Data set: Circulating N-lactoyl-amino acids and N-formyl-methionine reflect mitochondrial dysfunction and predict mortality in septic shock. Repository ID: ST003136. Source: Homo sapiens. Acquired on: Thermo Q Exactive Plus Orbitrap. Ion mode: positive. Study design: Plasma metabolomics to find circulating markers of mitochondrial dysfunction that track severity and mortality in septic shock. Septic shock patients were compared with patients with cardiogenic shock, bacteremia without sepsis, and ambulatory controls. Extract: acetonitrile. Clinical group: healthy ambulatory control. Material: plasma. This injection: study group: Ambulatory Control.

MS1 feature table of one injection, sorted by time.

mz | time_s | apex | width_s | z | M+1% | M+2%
162.022 | 261 | 8.7e4 | 6 | - | - | -
133.061 | 261 | 8.3e4 | 7 | - | - | -
200.139 | 261 | 7.3e4 | 4 | - | - | -
209.056 | 261 | 5.8e4 | 6 | - | - | -
305.014 | 261 | 5.2e4 | 6 | - | - | -
168.077 | 261 | 3.5e4 | 12 | - | - | -
227.086 | 261 | 3.0e4 | 5 | - | - | -
180.087 | 261 | 3.0e4 | 18 | - | - | -
220.118 | 262 | 8.3e5 | 6 | 1 | 9 | -
413.017 | 262 | 3.5e5 | 6 | - | - | -
492.958 | 262 | 7.2e4 | 7 | - | - | -
302.196 | 262 | 7.1e4 | 6 | - | - | -
344.911 | 262 | 7.0e4 | 7 | - | - | -
244.968 | 262 | 4.8e4 | 7 | - | - | -
286.107 | 262 | 4.2e4 | 7 | - | - | -
346.908 | 262 | 4.2e4 | 9 | - | - | -
397.079 | 262 | 3.6e4 | 5 | - | - | -
185.989 | 262 | 3.3e4 | 10 | - | - | -
367.094 | 262 | 3.2e4 | 12 | - | - | -
87.977 | 262 | 3.1e4 | 9 | - | - | -
228.994 | 263 | 3.1e5 | 9 | - | - | -
434.999 | 263 | 1.6e5 | 7 | - | - | -
246.108 | 263 | 6.9e4 | 5 | - | - | -
637.355 | 263 | 5.7e4 | 6 | - | - | -
381.106 | 263 | 4.9e4 | 6 | - | - | -
632.400 | 263 | 4.6e4 | 5 | - | - | -
84.081 | 265 | 8.3e5 | 5 | - | - | -
88.076 | 265 | 7.0e5 | 9 | - | - | -
100.076 | 265 | 4.2e5 | 6 | - | - | -
165.014 | 265 | 2.1e5 | 15 | - | - | -
382.071 | 265 | 1.1e5 | 10 | - | - | -
223.169 | 265 | 7.4e4 | 5 | - | - | -
279.134 | 265 | 6.7e4 | 6 | - | - | -
746.469 | 265 | 3.7e4 | 5 | - | - | -
80.049 | 266 | 6.0e5 | 26 | 1 | 6 | -
220.108 | 266 | 5.0e5 | 18 | 1 | 15 | -
243.074 | 266 | 4.9e5 | 6 | - | - | -
144.065 | 266 | 1.5e5 | 5 | - | - | -
160.097 | 266 | 1.4e5 | 6 | - | - | -
265.056 | 266 | 1.2e5 | 7 | - | - | -
237.087 | 266 | 1.1e5 | 9 | - | - | -
440.029 | 266 | 1.0e5 | 6 | - | - | -
408.179 | 266 | 9.3e4 | 10 | - | - | -
259.048 | 266 | 9.0e4 | 5 | - | - | -
759.572 | 266 | 7.8e4 | 6 | - | - | -
274.165 | 266 | 7.7e4 | 6 | - | - | -
123.084 | 266 | 7.1e4 | 35 | - | - | -
141.066 | 266 | 5.0e4 | 17 | - | - | -
418.047 | 266 | 4.9e4 | 9 | - | - | -
513.165 | 266 | 4.8e4 | 5 | - | - | -
234.087 | 266 | 4.7e4 | 17 | - | - | -
259.069 | 266 | 4.6e4 | 7 | - | - | -
318.090 | 266 | 3.5e4 | 11 | - | - | -
424.199 | 266 | 3.3e4 | 5 | - | - | -
188.128 | 266 | 3.1e4 | 12 | - | - | -
439.194 | 266 | 2.9e4 | 6 | - | - | -
152.068 | 267 | 5.6e5 | 6 | - | - | -
221.045 | 267 | 4.1e5 | 6 | - | - | -
199.063 | 267 | 3.8e5 | 6 | - | - | -
329.142 | 267 | 3.5e5 | 5 | - | - | -
85.084 | 267 | 3.4e5 | 6 | - | - | -
174.050 | 267 | 2.9e5 | 6 | - | - | -
82.945 | 267 | 1.2e5 | 34 | - | - | -
303.145 | 267 | 1.1e5 | 7 | - | - | -
82.065 | 267 | 1.1e5 | 6 | - | - | -
168.042 | 267 | 1.1e5 | 5 | - | - | -
127.050 | 267 | 9.7e4 | 7 | - | - | -
154.084 | 267 | 9.4e4 | 7 | - | - | -
173.129 | 267 | 8.5e4 | 7 | - | - | -
215.103 | 267 | 7.9e4 | 8 | - | - | -
107.967 | 267 | 7.8e4 | 31 | - | - | -
216.058 | 267 | 7.6e4 | 10 | - | - | -
291.983 | 267 | 7.5e4 | 7 | - | - | -
387.100 | 267 | 7.4e4 | 5 | - | - | -
237.019 | 267 | 7.0e4 | 6 | - | - | -
236.021 | 267 | 6.9e4 | 7 | - | - | -
263.056 | 267 | 6.4e4 | 20 | - | - | -
495.236 | 267 | 6.0e4 | 6 | - | - | -
156.065 | 267 | 5.8e4 | 10 | - | - | -
275.124 | 267 | 5.1e4 | 6 | - | - | -
85.663 | 267 | 4.6e4 | 5 | - | - | -
261.044 | 267 | 4.3e4 | 6 | - | - | -
442.026 | 267 | 4.0e4 | 5 | - | - | -
158.081 | 267 | 4.0e4 | 17 | - | - | -
226.107 | 267 | 4.0e4 | 12 | - | - | -
175.108 | 267 | 3.6e4 | 16 | - | - | -
79.042 | 267 | 3.5e4 | 5 | - | - | -
171.113 | 267 | 3.2e4 | 8 | - | - | -
194.079 | 267 | 2.9e4 | 10 | - | - | -
172.097 | 268 | 2.5e5 | 7 | - | - | -
145.097 | 268 | 4.6e4 | 6 | - | - | -
88.076 | 269 | 7.2e5 | 8 | - | - | -
102.055 | 269 | 2.9e5 | 6 | - | - | -
206.040 | 269 | 2.8e5 | 5 | - | - | -
129.102 | 269 | 2.0e5 | 7 | - | - | -
353.192 | 269 | 1.9e5 | 7 | - | - | -
192.123 | 269 | 1.1e5 | 6 | - | - | -
186.112 | 269 | 1.0e5 | 6 | - | - | -
255.134 | 269 | 8.1e4 | 5 | - | - | -
258.069 | 269 | 7.7e4 | 8 | - | - | -
